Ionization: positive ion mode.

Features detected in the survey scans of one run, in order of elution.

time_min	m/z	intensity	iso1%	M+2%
14.60	552.524	1.6e1	-	-
14.61	140.996	3.6e1	-	-
14.61	673.366	2.5e1	-	-
14.62	1023.366	4.7e1	47	-
14.62	110.022	2.0e1	-	-
14.62	513.187	1.5e1	-	-
14.63	540.510	1.6e1	-	-
14.64	503.207	2.0e1	-	-
14.65	687.109	2.0e1	-	-
14.65	478.398	1.4e1	-	-
14.65	494.446	2.5e1	-	-
14.65	527.215	2.3e1	-	-
14.65	367.607	2.3e1	-	-
14.66	682.314	5.3e1	-	-
14.66	270.586	2.8e1	-	-
14.66	494.435	2.5e1	-	-
14.66	968.462	2.2e1	-	-
14.66	624.776	2.1e1	-	-
14.66	564.523	2.0e1	-	-
14.67	497.282	4.3e1	-	-
14.67	639.088	3.5e1	-	-
14.67	388.117	2.6e1	-	-
14.67	626.290	2.0e1	-	-
14.67	602.398	1.5e1	-	-
14.68	184.987	6.1e1	-	-
14.68	599.372	3.8e1	-	-
14.68	601.384	3.7e1	-	-
14.68	691.386	3.1e1	-	-
14.68	384.173	3.0e1	-	-
14.68	304.960	2.4e1	-	-
14.68	383.667	2.1e1	-	-
14.68	636.576	2.1e1	-	-
14.68	754.439	1.7e1	-	-
14.69	547.369	4.2e1	-	-
14.69	616.367	3.3e1	-	-
14.69	538.499	2.2e1	-	-
14.69	383.674	2.1e1	-	-
14.69	582.557	1.8e1	-	-
14.69	811.302	1.8e1	-	-
14.70	243.878	4.5e1	-	-
